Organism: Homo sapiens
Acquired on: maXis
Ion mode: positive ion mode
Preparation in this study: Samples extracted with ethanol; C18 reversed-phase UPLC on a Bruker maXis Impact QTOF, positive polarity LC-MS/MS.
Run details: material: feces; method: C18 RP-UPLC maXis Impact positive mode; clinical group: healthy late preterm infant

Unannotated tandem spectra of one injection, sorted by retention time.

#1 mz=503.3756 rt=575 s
质荷比|相对强度
219.1012|64
220.1052|9
461.3430|4
501.3855|19
503.3753|100

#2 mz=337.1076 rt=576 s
质荷比|相对强度
335.1851|10
337.1079|100

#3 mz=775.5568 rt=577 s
质荷比|相对强度
99.0819|25
108.0873|23
117.0924|100
157.1049|31
157.1248|30
175.1346|83
186.1245|34
233.1765|54
331.2127|31
389.2531|70
447.2966|85
448.2998|28
505.3380|75
563.3837|83
564.3810|23
621.4208|61
679.4672|48
737.5087|41

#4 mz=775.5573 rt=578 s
质荷比|相对强度
99.0821|27
115.0764|48
117.0920|100
157.1059|45
157.1238|50
175.1340|89
186.1267|29
233.1778|60
313.2015|26
331.2109|31
389.2550|83
447.2968|96
505.3397|86
563.3822|84
621.4246|66
622.4293|25
679.4670|52
737.5107|39

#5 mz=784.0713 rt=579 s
质荷比|相对强度
99.0813|27
117.0923|78
157.1048|41
157.1229|40
175.1347|100
186.1260|50
233.1767|36
389.2540|65
447.2947|95
448.3005|30
505.3382|69
563.3820|80
564.3829|27
621.4247|84
622.4243|28
679.4683|58
680.4744|31
737.5076|47

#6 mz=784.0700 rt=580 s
质荷比|相对强度
99.0814|34
115.0756|40
117.0916|86
157.1058|42
157.1228|35
175.1353|92
186.1261|38
233.1759|39
331.2104|29
389.2522|72
447.2934|100
505.3373|82
563.3802|71
564.3864|29
621.4264|68
622.4323|30
679.4678|68
737.5124|49

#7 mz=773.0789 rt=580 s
质荷比|相对强度
99.0819|28
115.0766|59
117.0922|100
157.1067|34
157.1220|37
175.1342|76
233.1763|50
313.1997|24
331.2111|36
389.2557|71
445.2809|26
447.2968|87
505.3396|79
563.3825|69
621.4233|68
679.4663|63
737.5074|45
771.5266|34

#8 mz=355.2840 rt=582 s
质荷比|相对强度
95.0851|7
116.9862|5
174.9913|8
189.0111|13
191.0061|8
209.0874|8
339.2284|7
353.1898|6
355.2852|100

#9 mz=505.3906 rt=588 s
质荷比|相对强度
262.2553|4
503.3764|4
505.3902|100

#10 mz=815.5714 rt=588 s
质荷比|相对强度
117.0922|4
157.1041|3
157.1251|2
175.1346|6
186.1262|2
215.1475|2
233.1794|3
313.2014|2
389.2561|4
447.2965|5
505.3399|7
563.3815|5
621.4209|6
622.4229|2
679.4698|4
737.5095|3
795.5476|4
815.5699|100

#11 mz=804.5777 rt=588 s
质荷比|相对强度
99.0822|33
108.0880|24
115.0776|31
117.0922|100
157.1057|25
157.1229|35
175.1339|76
186.1255|33
233.1773|45
313.2039|24
389.2552|67
447.2959|81
448.2995|24
505.3384|75
563.3809|54
621.4276|51
679.4668|52
737.5090|33

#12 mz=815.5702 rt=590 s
质荷比|相对强度
117.0926|5
157.1049|3
157.1233|2
175.1338|4
186.1256|4
313.2004|2
331.2125|2
389.2543|4
447.2964|7
505.3382|6
563.3822|5
621.4229|4
622.4267|3
679.4660|5
680.4681|2
737.5106|3
795.5536|3
815.5686|100

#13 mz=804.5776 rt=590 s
质荷比|相对强度
99.0817|31
115.0759|29
117.0918|100
157.1059|39
157.1224|38
175.1340|82
186.1251|27
233.1769|46
313.1999|25
389.2533|60
447.2972|79
505.3403|64
563.3804|59
621.4236|55
622.4283|22
679.4658|51
737.5090|37
795.5496|26

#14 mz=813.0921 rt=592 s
质荷比|相对强度
99.0821|32
115.0777|41
117.0923|89
157.1047|52
157.1244|32
175.1337|78
186.1244|41
233.1783|36
331.2096|29
389.2525|69
447.2967|100
448.3010|30
505.3386|93
563.3794|83
621.4194|67
679.4656|81
737.5044|46
795.5488|37

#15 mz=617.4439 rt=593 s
质荷比|相对强度
289.9454|4
329.9613|3
331.9572|6
333.1694|10
351.9606|6
393.9727|14
395.9678|3
413.9795|10
415.9756|9
455.9897|13
457.9850|4
475.9963|16
477.9918|25
540.0103|62
541.0078|3
558.0196|21
615.4280|7
617.4440|100

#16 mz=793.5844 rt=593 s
质荷比|相对强度
87.0459|43
99.0815|35
108.0875|78
115.0758|57
117.0925|91
137.1075|60
157.1233|50
159.1397|9
166.1285|27
175.1348|100
176.1380|16
233.1754|46
251.1887|9
291.2202|18
309.2356|13
349.2606|11
367.2625|11
425.3137|16

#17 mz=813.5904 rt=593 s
质荷比|相对强度
99.0825|27
117.0912|66
157.1041|23
157.1223|30
175.1346|69
186.1254|58
233.1757|44
331.2112|28
389.2523|66
447.2964|100
505.3381|65
563.3825|70
621.4244|80
622.4280|24
679.4660|52
737.5078|43
738.5121|23
795.5519|29

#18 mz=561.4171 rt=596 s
质荷比|相对强度
119.0872|1
249.1035|1
275.1246|1
277.1443|2
279.1590|1
299.3086|1
310.3154|1
559.3978|8
561.4174|100

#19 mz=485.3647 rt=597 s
质荷比|相对强度
133.0871|4
201.0898|100
202.0937|10
256.2666|6
284.2965|5
466.4620|10
468.4534|6
482.4187|6
482.5591|5
485.3633|99

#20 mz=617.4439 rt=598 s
质荷比|相对强度
289.9461|7
331.9528|8
333.1696|16
351.9601|9
353.9615|6
373.9650|5
393.9726|17
411.3620|5
413.9786|14
415.9737|11
455.9908|14
457.9832|5
475.9965|23
477.9914|34
540.0090|96
558.0201|34
615.4276|8
617.4434|100

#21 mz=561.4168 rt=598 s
质荷比|相对强度
81.0729|1
249.1149|1
251.1263|1
275.1284|4
276.1308|1
277.1408|1
279.1560|1
282.2805|1
310.3119|1
389.3925|1
559.4006|5
561.4172|100

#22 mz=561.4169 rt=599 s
质荷比|相对强度
275.1264|3
389.2554|1
559.4014|4
561.4171|100

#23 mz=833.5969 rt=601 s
质荷比|相对强度
99.0811|33
115.0759|42
117.0923|100
157.1082|29
157.1225|51
175.1344|82
186.1249|38
233.1751|48
331.2111|24
389.2564|56
447.2937|66
505.3352|63
563.3788|62
621.4229|55
679.4661|53
737.5078|42
795.5543|28
796.5544|24

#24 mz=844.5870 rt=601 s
质荷比|相对强度
115.0774|2
117.0923|6
157.1041|4
157.1234|3
175.1329|4
186.1250|6
215.1459|4
233.1758|3
331.2095|3
389.2523|4
447.2970|7
505.3387|5
563.3801|8
621.4208|5
679.4635|5
737.5051|4
795.5474|4
844.5889|100

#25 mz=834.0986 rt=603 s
质荷比|相对强度
99.0805|23
115.0763|38
117.0917|100
157.1049|31
157.1226|46
175.1339|90
186.1245|39
233.1760|53
313.2001|24
389.2520|52
447.2957|66
505.3363|71
563.3823|83
621.4244|71
679.4637|51
737.5094|47
738.5125|23
795.5562|29

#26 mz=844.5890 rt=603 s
质荷比|相对强度
117.0919|6
157.1049|6
157.1237|3
175.1329|5
186.1253|5
233.1764|3
389.2537|6
447.2958|5
448.2997|2
505.3402|6
563.3815|7
564.3831|3
621.4232|7
622.4230|3
679.4664|6
737.5041|4
795.5511|4
844.5894|100

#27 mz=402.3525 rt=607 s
质荷比|相对强度
108.0588|7
121.0671|5
123.0450|4
136.0525|44
137.0606|100
138.0674|42
149.0607|7
149.0975|6
150.0680|14
163.0769|10
164.0798|4
177.0919|77
178.0957|9
191.1088|8
192.1152|4
399.3096|6
400.3134|12
402.3519|47

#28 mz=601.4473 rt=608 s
质荷比|相对强度
317.1747|74
318.1786|13
319.1819|3
411.3645|100
412.3678|31
413.3712|6
599.4388|2
601.4484|25

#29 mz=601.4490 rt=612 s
质荷比|相对强度
315.1599|8
317.1741|100
318.1771|19
319.1865|5
411.3647|46
412.3694|13
413.3732|2
599.4353|7
601.4466|36

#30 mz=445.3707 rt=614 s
质荷比|相对强度
109.1019|8
121.1030|6
135.1165|6
139.0758|27
149.1330|6
151.0757|10
163.1530|4
165.0558|6
165.0936|13
179.0676|8
217.1232|7
259.0327|8
307.3041|4
315.1000|12
389.1740|13
417.3729|7
428.3604|6
443.3381|100

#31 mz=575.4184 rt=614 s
质荷比|相对强度
87.0458|42
99.0824|37
108.0877|100
115.0767|42
117.0919|69
137.1058|32
157.1223|57
175.1334|42
233.1760|23
313.2024|15
337.1061|15
371.2440|21
389.2545|50
390.2568|21
447.2927|48
505.3394|32
563.3848|31
573.4185|40

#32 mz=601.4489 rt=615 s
质荷比|相对强度
203.0947|2
315.1517|5
317.1736|100
318.1777|16
319.1898|41
320.1956|9
321.2497|3
347.2313|2
411.3649|19
412.3680|9
413.3760|3
598.4796|4
599.4644|6
601.4471|45

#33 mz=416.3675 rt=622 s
质荷比|相对强度
122.0728|3
123.0802|2
150.0680|21
151.0760|100
152.0813|15
164.0845|2
177.0914|5
191.1077|19
192.1098|2
205.1240|3
416.3673|27

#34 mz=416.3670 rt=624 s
质荷比|相对强度
122.0717|2
123.0820|3
150.0690|21
151.0762|100
152.0808|17
163.0762|2
164.0837|2
177.0920|7
191.1085|18
192.1112|2
205.1238|2
416.3672|26

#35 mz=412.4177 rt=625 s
质荷比|相对强度
81.0707|5
83.0870|12
95.0854|6
97.1027|16
109.1011|6
111.1169|5
122.0718|5
123.0822|7
128.1081|6
135.1180|7
150.0679|15
151.0759|100
152.0836|7
177.0924|8
191.1082|23
368.3896|5
394.4053|12
412.4168|14

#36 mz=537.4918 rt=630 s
质荷比|相对强度
95.0865|9
123.1189|5
161.1319|6
245.2305|5
250.1504|6
250.2559|7
252.2725|5
262.2545|100
263.2553|27
264.2685|22
280.2637|18
336.8048|8
354.8159|5
363.7922|8
381.8021|9
426.7996|10
535.4333|8
537.4948|7

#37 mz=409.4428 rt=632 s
质荷比|相对强度
81.0709|25
83.0869|27
95.0856|39
97.0668|26
107.0867|36
109.1018|28
111.1162|29
121.1008|54
135.1185|59
145.1006|25
149.0954|50
149.1350|56
161.0957|52
163.1136|28
163.1478|46
175.1128|85
177.1652|28
275.2746|100

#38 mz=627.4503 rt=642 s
质荷比|相对强度
117.0918|28
155.0806|32
174.0744|30
175.1355|20
203.0931|32
232.1134|21
249.0665|18
317.1758|27
380.2525|19
389.2544|35
447.2920|22
467.3137|19
505.3369|28
563.3774|18
621.4248|24
624.0385|100
625.0474|25
625.5056|45

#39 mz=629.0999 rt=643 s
质荷比|相对强度
117.0918|5
155.0803|5
174.0709|4
203.0932|5
232.1158|8
261.1380|4
307.1073|5
317.1738|6
389.2544|6
409.2692|5
438.2931|6
447.2945|8
467.3134|4
505.3376|8
563.3831|7
621.4222|7
626.5079|4
629.0992|100

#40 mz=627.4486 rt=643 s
质荷比|相对强度
117.0915|28
174.0724|47
175.1336|19
203.0929|26
232.1161|40
261.1364|21
317.1741|32
380.2474|25
389.2527|29
409.2659|19
438.2914|25
447.2957|43
496.3386|19
505.3382|27
563.3806|32
621.4207|39
624.0381|100
625.5038|52

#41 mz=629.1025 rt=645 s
质荷比|相对强度
117.0925|5
174.0728|7
175.0721|4
175.1334|4
203.0937|8
232.1158|6
249.0639|4
313.2016|5
380.2495|4
389.2528|9
409.2720|5
438.2889|5
447.2968|10
467.3128|6
505.3349|7
563.3785|7
621.4235|13
629.1002|100

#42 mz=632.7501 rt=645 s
质荷比|相对强度
174.0738|18
203.0934|17
209.0324|12
232.1155|21
249.0630|19
261.1377|12
262.1356|9
307.1014|10
319.1869|18
423.1919|12
539.2758|10
563.3862|12
597.3198|9
621.4201|22
629.1000|73
629.4331|100
629.7698|64
630.0988|23

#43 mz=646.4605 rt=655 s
质荷比|相对强度
99.0827|43
117.0913|47
157.1047|37
157.1230|48
175.1315|45
313.2027|36
380.2471|58
389.2512|72
409.2694|78
438.2927|54
438.7939|42
447.2928|100
467.3131|55
496.3328|50
496.8365|36
505.3394|87
563.3788|81
621.4226|79

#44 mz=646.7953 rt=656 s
质荷比|相对强度
117.0925|67
174.0719|40
203.0940|42
232.1163|45
233.1746|34
337.1053|35
351.2252|31
371.2445|30
389.2508|66
409.2699|52
409.7722|34
438.2908|58
447.2919|100
467.3145|61
496.3307|39
505.3359|57
563.3774|78
621.4186|76

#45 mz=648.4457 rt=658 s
质荷比|相对强度
117.0902|6
157.1055|4
174.0726|4
175.1337|5
203.0934|4
232.1154|6
249.0641|5
337.1093|6
380.2471|6
389.2524|8
409.2685|4
438.2922|7
447.2937|9
467.3091|5
505.3363|10
563.3792|9
621.4227|8
648.4484|100

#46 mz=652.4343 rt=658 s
质荷比|相对强度
174.0730|43
203.0956|26
209.0332|21
232.1136|25
249.0631|26
261.1378|16
307.1020|18
337.1077|49
338.1089|15
365.1508|18
389.2554|16
447.2945|17
621.4180|23
648.4484|22
648.7794|78
649.1158|100
649.4498|56
649.7883|19

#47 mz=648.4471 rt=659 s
质荷比|相对强度
117.0920|6
174.0742|6
203.0942|7
232.1166|5
249.0643|6
337.1089|8
380.2474|5
389.2514|7
409.2698|7
438.2908|9
447.2942|13
467.3148|6
496.3290|6
505.3344|10
525.3579|6
563.3788|8
621.4171|8
648.4477|100

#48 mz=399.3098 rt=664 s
质荷比|相对强度
102.0917|3
115.9660|6
117.9590|8
119.0863|3
396.4240|43
397.4269|27
399.3098|100

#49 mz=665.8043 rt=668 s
质荷比|相对强度
108.0878|43
117.0914|49
174.0751|39
175.1311|49
313.2056|50
380.2425|55
389.2519|45
409.2720|59
447.2940|100
467.8104|45
496.3318|47
496.8328|40
505.3350|94
525.3546|45
563.3765|55
621.4278|71
622.4262|49
663.4669|58

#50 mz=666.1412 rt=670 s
质荷比|相对强度
87.0458|40
117.0906|53
155.0800|46
174.0716|40
175.1332|73
186.1252|41
232.1159|40
233.1759|56
389.2541|100
409.2672|94
438.2933|73
447.2952|89
467.3174|42
496.3279|51
505.3392|89
563.3784|78
621.4235|96
622.4193|42

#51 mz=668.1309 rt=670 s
质荷比|相对强度
117.0918|10
174.0714|7
175.1329|8
261.1346|7
351.2277|8
380.2460|14
389.2484|15
409.2687|15
438.2919|11
447.2944|16
467.3123|13
496.3323|7
505.3362|17
525.3538|8
563.3777|17
621.4229|12
622.4319|7
668.1266|100

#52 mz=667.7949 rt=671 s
质荷比|相对强度
117.0905|7
157.1072|4
174.0734|6
186.1241|5
203.0935|4
232.1138|6
380.2471|8
389.2535|10
409.2667|5
438.2894|9
447.2937|10
467.3110|7
496.3331|6
505.3361|10
525.3547|5
563.3778|8
621.4193|10
667.7944|100

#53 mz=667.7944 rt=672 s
质荷比|相对强度
117.0914|7
186.1247|5
313.1977|4
331.2123|4
351.2279|4
380.2505|6
389.2526|11
409.2698|7
438.2906|9
438.7916|4
447.2961|11
467.3136|6
496.3421|5
505.3387|10
525.3574|5
563.3787|7
621.4227|8
667.7939|100

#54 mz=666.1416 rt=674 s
质荷比|相对强度
117.0916|76
175.1332|61
186.1235|42
232.1148|39
233.1732|43
380.2473|43
389.2531|80
409.2668|81
438.2912|71
438.7935|44
447.2970|100
467.3111|73
467.8118|38
496.3300|62
505.3356|91
525.3589|41
563.3809|87
621.4192|90

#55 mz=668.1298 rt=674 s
质荷比|相对强度
117.0921|8
157.1031|7
232.1153|6
313.2014|6
371.2423|6
380.2473|8
389.2549|8
409.2672|10
438.2897|12
447.2963|13
467.3132|13
467.8124|6
496.3330|10
505.3378|10
525.3546|6
563.3781|10
621.4217|12
668.1290|100

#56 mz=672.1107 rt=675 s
质荷比|相对强度
174.0718|33
203.0928|22
209.0332|27
232.1143|30
247.0496|22
249.0613|30
251.0588|22
261.1371|19
307.1048|28
447.2945|22
481.2367|23
505.3308|25
539.2808|21
563.3792|28
621.4230|25
668.4636|100
668.7938|71
669.1265|27

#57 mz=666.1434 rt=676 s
质荷比|相对强度
117.0918|76
175.1336|60
233.1757|41
313.2003|44
380.2480|54
389.2529|100
409.2692|64
409.7744|43
438.2943|59
438.7907|41
447.2920|100
467.3134|53
496.3309|65
505.3375|90
554.3719|36
563.3807|56
621.4221|84
622.4280|37

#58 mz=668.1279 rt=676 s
质荷比|相对强度
117.0918|8
175.1335|9
313.2011|6
351.2273|7
371.2455|6
380.2473|8
389.2533|12
409.2686|9
438.2874|12
438.7942|9
447.2960|14
467.3113|10
467.8133|6
496.3330|10
505.3362|16
563.3795|11
621.4207|11
668.1298|100

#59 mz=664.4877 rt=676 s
质荷比|相对强度
117.0914|64
157.1051|45
175.1343|45
186.1272|41
313.1999|37
380.2501|53
389.2516|99
409.2719|67
409.7688|31
438.2900|87
438.7910|38
447.2942|100
467.3111|88
496.3326|50
505.3361|89
525.3560|33
563.3766|86
621.4227|69

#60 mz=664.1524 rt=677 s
质荷比|相对强度
117.0920|66
175.1322|41
186.1241|34
313.1994|38
371.2382|32
380.2472|40
380.7505|28
389.2529|73
409.2722|55
409.7694|29
438.2914|59
438.7931|29
447.2949|100
467.3104|68
496.3318|42
505.3370|50
563.3793|61
621.4186|70

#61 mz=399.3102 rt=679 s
质荷比|相对强度
95.0856|3
115.9653|5
116.9722|9
133.1008|3
161.1309|3
248.0756|6
271.1161|3
352.6826|13
353.1832|4
353.6759|3
397.2943|6
399.3096|100

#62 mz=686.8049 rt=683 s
质荷比|相对强度
174.0724|7
186.1236|13
232.1111|8
290.1576|8
409.2647|6
438.2936|10
438.7919|8
447.2942|9
467.3137|7
467.8072|9
505.3379|15
525.3539|6
554.8878|7
563.3831|7
597.3148|7
621.4182|12
679.4531|7
686.8062|100

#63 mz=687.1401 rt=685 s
质荷比|相对强度
117.0926|5
157.1052|7
175.1349|5
313.2007|5
331.2123|6
380.2504|7
389.2540|7
409.7668|5
438.2869|7
447.2910|10
467.3097|11
496.3281|6
505.3372|7
525.3573|6
563.3803|10
621.4266|8
679.4719|7
687.1422|100

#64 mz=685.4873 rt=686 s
质荷比|相对强度
117.0924|91
157.1061|36
174.0725|36
186.1261|55
233.1769|45
389.2527|56
409.2724|58
409.7704|41
438.2894|100
447.2933|98
467.3113|49
467.8156|37
496.3316|52
505.3355|60
525.3544|39
563.3731|63
621.4208|92
679.4642|94

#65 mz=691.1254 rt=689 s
质荷比|相对强度
174.0706|12
203.0935|14
232.1166|16
261.1349|13
307.1050|8
365.1483|8
367.1401|7
481.2336|9
505.3302|7
539.2800|9
563.3873|11
621.4180|9
679.4659|10
687.1425|12
687.4785|100
687.8103|64
688.1413|30
688.4922|11

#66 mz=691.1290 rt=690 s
质荷比|相对强度
174.0708|22
203.0946|12
209.0328|14
232.1130|18
249.0627|22
290.1540|10
307.1046|16
365.1403|11
423.1870|13
505.3434|11
539.2786|10
597.3168|10
621.4147|21
655.3639|13
687.1431|27
687.4731|100
687.8094|88
688.1422|49

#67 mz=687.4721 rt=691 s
质荷比|相对强度
117.0929|8
174.0734|8
186.1242|7
232.1143|6
380.2461|8
389.2521|12
409.2704|11
438.2939|10
438.7973|6
447.2966|15
467.3066|10
467.8153|6
496.3334|6
505.3349|9
563.3760|11
621.4198|11
679.4645|17
687.4751|100

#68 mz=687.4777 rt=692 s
质荷比|相对强度
117.0913|9
175.1316|7
186.1242|6
380.2475|9
389.2529|11
409.2686|14
438.2949|13
438.7946|7
447.2938|13
467.3124|16
467.8137|7
496.3360|7
505.3373|10
525.3527|7
563.3787|7
621.4205|10
679.4631|13
687.4770|100

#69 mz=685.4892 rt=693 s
质荷比|相对强度
117.0922|68
175.1335|50
313.1991|54
331.2100|35
371.2407|34
380.2486|64
389.2537|56
409.2729|85
438.2924|44
438.7969|48
447.2939|100
467.3131|67
467.8105|45
496.3329|55
505.3349|76
563.3779|84
621.4221|73
679.4626|100

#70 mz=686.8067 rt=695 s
质荷比|相对强度
117.0908|7
380.2491|6
389.2541|9
409.2703|9
438.2931|7
447.2940|9
448.2944|4
467.3150|6
467.8182|4
496.3353|6
496.8314|4
505.3381|8
525.3521|4
554.3777|4
563.3754|6
621.4216|9
679.4639|9
686.8064|100

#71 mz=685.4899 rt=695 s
质荷比|相对强度
117.0920|53
175.1336|71
186.1245|35
351.2248|38
380.2447|36
389.2534|45
409.2688|64
438.2893|85
447.2926|100
467.3096|84
467.8143|38
496.3326|51
505.3347|81
525.3517|34
525.8615|36
563.3781|82
621.4194|81
679.4624|70

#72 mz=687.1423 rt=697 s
质荷比|相对强度
117.0919|9
380.2459|4
389.2521|8
409.2681|5
409.7719|4
438.2897|6
438.7916|4
447.2939|8
467.3108|4
467.8150|4
496.3341|5
505.3362|8
525.3527|4
554.3747|4
563.3737|6
621.4194|8
679.4634|8
687.1407|100

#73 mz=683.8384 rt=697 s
质荷比|相对强度
117.0919|63
157.1050|49
175.1324|49
186.1237|50
380.2480|64
389.2538|68
409.2702|57
438.2902|53
438.7911|58
447.2944|89
467.3091|70
467.8152|53
496.3362|57
505.3361|70
554.3773|44
563.3802|61
621.4211|74
679.4607|100

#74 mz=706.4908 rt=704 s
质荷比|相对强度
117.0902|8
351.2199|8
365.1365|34
366.1389|7
389.2525|9
409.2696|5
438.2906|8
438.7902|7
447.2953|9
467.3104|9
496.3319|9
505.3322|6
525.3604|8
525.8616|6
563.3793|5
621.4224|7
680.4672|7
706.4892|100
